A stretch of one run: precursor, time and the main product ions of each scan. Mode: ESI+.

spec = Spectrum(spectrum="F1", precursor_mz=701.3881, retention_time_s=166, MZ=np.array([644.0147, 701.3864, 598.7932, 645.0184, 691.9141, 405.0758, 539.4917, 257.9435, 646.0322, 195.1167, 198.2439, 350.9197, 632.7507, 278.8544, 472.6820, 401.0168, 653.8135, 409.8922, 446.9227, 549.0053, 615.8192, 691.5760, 698.0520]), h=np.array([999, 329, 120, 104, 91, 86, 86, 81, 76, 73, 73, 70, 70, 68, 65, 57, 55, 50, 47, 47, 44, 42, 42]))

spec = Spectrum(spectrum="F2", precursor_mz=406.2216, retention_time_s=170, MZ=np.array([406.2196, 135.1148, 254.1378, 133.0896, 321.1261, 285.1171, 313.1264, 403.7143, 149.1322, 159.1191, 344.0252, 140.9839, 389.1931, 177.1318, 322.9921, 196.1494, 352.9504, 384.9115, 257.1063, 89.0610, 209.1161, 290.9165, 165.0854, 376.8545, 255.1075]), h=np.array([999, 121, 112, 109, 107, 104, 101, 98, 95, 95, 84, 81, 81, 76, 76, 73, 73, 73, 67, 62, 62, 62, 53, 48, 45]))

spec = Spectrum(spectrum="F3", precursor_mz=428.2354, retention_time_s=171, MZ=np.array([428.2309, 332.1520, 211.1139, 388.2561, 306.9325, 388.2135, 183.0947, 403.0346, 287.0584, 366.0268, 313.0201, 177.1156, 251.0936, 330.0211, 368.8778, 89.0589, 273.1630, 392.9782]), h=np.array([999, 139, 135, 120, 117, 104, 98, 98, 91, 88, 82, 79, 79, 79, 69, 66, 66, 63]))

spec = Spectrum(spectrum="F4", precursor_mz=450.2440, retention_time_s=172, MZ=np.array([450.2413, 256.2234, 357.9841, 274.1483, 373.2351, 159.0247, 204.8676, 236.9273, 133.0817, 406.9343, 310.3134, 402.9942, 359.9748, 349.0152, 89.0598, 297.9914, 375.8311, 426.9966, 433.2206, 448.0473, 403.1081]), h=np.array([999, 77, 73, 71, 71, 68, 68, 66, 62, 56, 53, 53, 45, 43, 41, 41, 39, 39, 38, 32, 30]))

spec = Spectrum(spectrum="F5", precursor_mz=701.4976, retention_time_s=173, MZ=np.array([644.0120, 645.0290, 612.9211, 638.8176, 449.9359, 330.1858, 492.7843, 541.2170, 561.0524, 84.0764, 633.0670, 587.1810, 523.0203, 680.9080, 492.7215, 554.7278, 629.8492, 680.0020, 565.1385, 443.0801, 500.9577, 607.1152, 336.9116, 682.2834, 402.9649, 466.9626, 697.9216]), h=np.array([999, 123, 105, 105, 95, 93, 88, 88, 85, 80, 80, 73, 68, 65, 63, 63, 63, 63, 58, 53, 53, 53, 50, 48, 45, 45, 43]))

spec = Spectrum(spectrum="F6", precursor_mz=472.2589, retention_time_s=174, MZ=np.array([472.2570, 410.9535, 469.2377, 325.1099, 177.1057, 446.8369, 119.0012, 304.8803, 404.9499, 296.9605, 431.9698, 395.1797, 448.7429, 370.9338]), h=np.array([999, 82, 73, 61, 59, 59, 54, 52, 50, 48, 37, 36, 34, 30]))

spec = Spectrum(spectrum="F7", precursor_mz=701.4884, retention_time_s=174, MZ=np.array([644.0111, 701.4966, 80.9461, 508.7870, 644.9988, 339.1310, 304.8459, 523.0511, 540.7600, 534.7436, 391.0966, 468.9175, 664.7110, 328.8370, 426.8768, 463.0206, 527.0691, 450.1381, 528.7333, 622.9497, 643.9194, 619.0542, 566.7471, 354.8401, 566.9374, 487.0342, 656.9832, 508.9404]), h=np.array([999, 252, 181, 96, 88, 85, 82, 79, 79, 76, 74, 74, 74, 71, 71, 71, 71, 68, 68, 68, 68, 65, 62, 57, 57, 51, 48, 45]))

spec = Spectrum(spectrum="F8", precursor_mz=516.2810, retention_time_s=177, MZ=np.array([516.2881, 343.1881, 505.3008, 439.8877, 262.1371, 328.9724, 303.1954, 133.0033, 132.0030, 341.1730, 468.2198, 322.1377, 344.1804, 459.8590, 326.8671, 450.8749, 470.9777, 510.6645, 133.0853, 317.1128, 373.7338, 342.9201, 514.2816, 266.9592, 410.8934, 246.1522, 448.0057]), h=np.array([999, 216, 213, 141, 122, 122, 113, 110, 106, 103, 103, 100, 100, 100, 97, 97, 94, 94, 91, 91, 88, 85, 81, 72, 72, 69, 53]))

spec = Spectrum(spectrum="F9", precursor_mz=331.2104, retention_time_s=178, MZ=np.array([331.2093, 283.1038, 214.9998, 212.1042, 307.0748, 175.0311, 227.1172, 303.1966, 329.1119, 242.1040, 194.0873, 240.1086, 111.0806]), h=np.array([999, 205, 147, 94, 87, 84, 80, 65, 65, 60, 58, 53, 46]))

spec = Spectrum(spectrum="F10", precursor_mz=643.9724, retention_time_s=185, MZ=np.array([177.1163, 443.0306, 515.9526, 269.0609, 412.2905, 487.9026, 448.9728, 331.2016, 489.9732, 624.2752, 641.0001, 101.0742, 562.8857, 638.9527, 257.1655, 393.1427, 414.9996, 466.3043, 191.1361, 510.8514, 406.9618, 604.9027, 578.7119, 538.8125, 576.0010, 621.0220, 520.9860, 619.9714]), h=np.array([999, 952, 836, 790, 790, 790, 767, 720, 697, 651, 627, 604, 604, 604, 581, 581, 581, 581, 511, 488, 465, 465, 418, 395, 395, 395, 372, 372]))

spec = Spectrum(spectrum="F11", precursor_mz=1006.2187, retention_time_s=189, MZ=np.array([644.0173, 832.8421, 245.1295, 331.1440, 645.0001, 85.0303, 337.6866, 557.6999, 644.3304, 796.9207, 887.8358, 274.1614, 645.0803, 738.6978, 86.0930, 751.8522, 657.2212, 958.5128, 496.2406, 574.9122, 816.7106, 901.2335, 905.6757, 1000.7426, 592.8647, 831.0064, 389.0432, 760.8151]), h=np.array([999, 137, 134, 128, 121, 109, 103, 103, 100, 100, 100, 97, 97, 97, 91, 91, 85, 85, 82, 82, 79, 79, 76, 76, 73, 73, 67, 67]))

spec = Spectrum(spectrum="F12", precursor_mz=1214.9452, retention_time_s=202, MZ=np.array([1214.9432, 274.0954, 197.0464, 217.0809, 1104.4421, 1058.0232, 120.0790, 685.1127, 1191.2590, 1210.6976, 1111.8715, 1179.3187, 1173.3527, 238.0656, 86.0957, 1170.7018, 1146.5281, 1175.1373, 167.0849, 895.4625]), h=np.array([999, 724, 290, 242, 235, 229, 222, 201, 201, 194, 184, 184, 176, 173, 171, 168, 166, 166, 163, 163]))

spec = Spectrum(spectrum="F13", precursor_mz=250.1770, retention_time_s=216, MZ=np.array([250.1779, 140.9179, 184.9356, 160.9874, 232.9835, 195.0456, 204.8959, 232.0716]), h=np.array([999, 105, 102, 99, 93, 84, 84, 49]))

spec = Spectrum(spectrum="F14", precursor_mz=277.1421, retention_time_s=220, MZ=np.array([277.1402, 275.2803, 234.9557, 155.8617, 194.9638]), h=np.array([999, 255, 109, 90, 61]))

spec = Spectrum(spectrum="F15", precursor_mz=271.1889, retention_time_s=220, MZ=np.array([271.1890, 256.2670, 165.9393, 198.8108, 255.0221, 212.2349, 220.9602, 225.0710, 253.1880, 175.0475]), h=np.array([999, 168, 91, 81, 77, 69, 65, 55, 49, 42]))

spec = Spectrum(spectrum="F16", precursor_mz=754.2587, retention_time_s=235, MZ=np.array([299.1382, 584.2647, 450.1160, 585.2695, 300.1490, 286.1325, 451.1234, 287.1359, 271.1463, 199.0984, 586.2706, 736.2628, 86.0965, 614.1258, 737.9737, 626.6669, 285.1154, 332.1019, 414.2809, 613.3831, 253.1345, 439.1141, 624.0637, 467.2504, 585.1820, 227.1130, 485.2906, 688.9126]), h=np.array([999, 807, 529, 342, 192, 160, 148, 121, 118, 111, 106, 103, 98, 91, 91, 89, 84, 84, 84, 84, 81, 81, 81, 79, 76, 74, 71, 71]))

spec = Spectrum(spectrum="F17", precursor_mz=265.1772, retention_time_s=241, MZ=np.array([265.1778, 202.9008, 227.0254, 262.9981, 222.1500, 179.1021, 184.9284, 219.8905]), h=np.array([999, 148, 122, 105, 96, 73, 73, 70]))

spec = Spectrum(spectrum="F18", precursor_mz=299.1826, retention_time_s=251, MZ=np.array([299.1841, 279.2282, 125.1349, 234.9295, 158.9841, 235.8973, 256.8971, 263.2078, 233.8951, 276.9070, 174.0273]), h=np.array([999, 151, 93, 88, 79, 60, 55, 55, 43, 43, 41]))

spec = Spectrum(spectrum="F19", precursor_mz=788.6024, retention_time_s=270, MZ=np.array([184.0751, 748.3829, 763.0043, 525.7106, 185.0800, 646.8370, 473.2509, 324.2365, 493.0688, 374.9018, 785.6812, 245.0771, 624.9233, 766.9060, 627.6309, 739.4979, 311.9305, 376.2083, 550.7265, 677.1324, 677.8905, 707.4080, 654.3720, 654.9933, 526.7421, 765.9537]), h=np.array([999, 200, 144, 101, 96, 96, 93, 84, 84, 82, 79, 76, 76, 76, 68, 68, 65, 65, 65, 65, 65, 62, 59, 51, 48, 45]))

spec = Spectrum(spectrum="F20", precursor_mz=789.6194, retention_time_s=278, MZ=np.array([184.0736, 786.5884, 730.2913, 787.6062, 159.0955, 185.0786, 441.0647, 717.9162, 703.9088, 745.8909, 704.9352, 353.0200, 705.7244, 726.7079, 785.6447, 787.6680, 624.7576, 642.5769, 635.4957, 660.6102, 698.5240, 455.3437, 603.8333, 700.5618, 777.2595]), h=np.array([999, 125, 98, 94, 58, 58, 53, 52, 47, 47, 44, 41, 39, 39, 39, 39, 36, 36, 33, 33, 30, 28, 28, 27, 25]))

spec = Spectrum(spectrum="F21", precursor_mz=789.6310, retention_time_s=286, MZ=np.array([184.0747, 185.0785, 187.0752, 786.6089, 429.2882, 786.2510, 722.8626, 453.2593, 754.0624, 731.7167, 264.2648, 347.0948, 508.9131, 463.8667, 692.6696, 183.1578, 186.0817, 696.4193, 382.3115, 785.5807, 172.9870, 785.6605, 644.7811, 744.9980, 369.0181, 609.7161, 787.6473]), h=np.array([999, 78, 48, 37, 36, 35, 34, 31, 30, 28, 27, 26, 26, 25, 25, 24, 24, 24, 23, 23, 22, 22, 21, 21, 20, 20, 20]))

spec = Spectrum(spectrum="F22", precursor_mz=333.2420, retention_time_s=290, MZ=np.array([333.2403, 283.1564, 101.0590, 269.8410, 285.7658, 260.8371, 309.8733, 331.2181, 285.9059, 243.1068]), h=np.array([999, 122, 96, 89, 79, 76, 74, 66, 56, 48]))

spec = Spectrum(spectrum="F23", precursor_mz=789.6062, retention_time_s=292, MZ=np.array([184.0742, 185.0759, 786.6069, 184.9774, 787.6972, 786.6600, 422.3109, 787.6003, 720.2448, 766.4393, 204.0841, 641.6075, 687.7496]), h=np.array([999, 53, 47, 31, 29, 29, 23, 22, 21, 21, 20, 20, 20]))

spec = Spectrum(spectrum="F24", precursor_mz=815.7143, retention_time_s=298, MZ=np.array([184.0746, 185.0767, 811.6760, 812.6086, 811.6003, 813.6681, 812.6578, 104.1067, 731.5760, 759.5402, 463.2064, 521.3275, 732.4715, 705.5283, 122.0380, 323.9878, 694.5662, 756.8215, 797.7128, 811.5200, 101.0603, 378.8338, 758.9471, 813.0072, 523.7915, 126.0009, 146.9818, 186.8646]), h=np.array([999, 83, 50, 49, 48, 43, 38, 37, 34, 34, 31, 30, 29, 28, 28, 28, 28, 27, 27, 26, 25, 25, 25, 24, 23, 22, 22, 22]))

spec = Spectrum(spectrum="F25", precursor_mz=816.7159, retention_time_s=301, MZ=np.array([184.0731, 185.0783, 812.6686, 814.6365, 813.6799, 581.9259, 733.8389, 772.3481]), h=np.array([999, 135, 51, 43, 32, 30, 25, 25]))

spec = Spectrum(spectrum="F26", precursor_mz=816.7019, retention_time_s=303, MZ=np.array([184.0742, 816.6945, 812.6539, 399.1426, 814.6321, 518.2373, 813.6697, 151.0753, 298.9483, 311.1464, 185.0755, 531.7488, 186.0827, 689.9675]), h=np.array([999, 104, 37, 33, 25, 22, 22, 21, 21, 21, 21, 21, 20, 20]))

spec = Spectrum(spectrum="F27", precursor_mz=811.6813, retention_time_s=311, MZ=np.array([184.0745, 185.0743, 809.5817, 320.7937]), h=np.array([999, 92, 33, 21]))

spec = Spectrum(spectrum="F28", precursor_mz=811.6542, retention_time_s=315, MZ=np.array([184.0742, 811.6638, 185.0767, 605.5555, 125.0023, 751.5238, 752.5270, 423.9556, 86.0956, 627.5455, 698.9927, 344.0055]), h=np.array([999, 82, 61, 42, 37, 32, 30, 26, 22, 22, 22, 20]))

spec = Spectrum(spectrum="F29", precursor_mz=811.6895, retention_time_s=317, MZ=np.array([184.0732, 124.9993, 751.5250, 627.5410, 185.0762, 807.6301, 184.0261]), h=np.array([999, 35, 34, 31, 27, 22, 22]))

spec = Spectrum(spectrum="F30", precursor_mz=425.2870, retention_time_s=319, MZ=np.array([425.2861, 184.0798, 169.0491, 423.2074, 357.1853, 161.0094, 423.2777, 285.8133, 387.3249, 80.9486, 95.0484, 323.1526, 394.0135, 276.0421, 341.1776, 154.9619, 380.2164, 171.9953, 385.8266]), h=np.array([999, 119, 90, 79, 75, 73, 67, 63, 61, 58, 58, 58, 58, 50, 46, 44, 44, 38, 36]))

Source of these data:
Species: Homo sapiens
Acquired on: maXis
Preparation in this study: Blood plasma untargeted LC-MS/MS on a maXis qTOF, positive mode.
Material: blood plasma
Method: LC-MS/MS positive mode maXis
Time: 300 min after dosing
Treatment: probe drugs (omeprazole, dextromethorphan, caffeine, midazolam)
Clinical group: before antibiotics
Project: INN - Drug Metabolism Blood
MassIVE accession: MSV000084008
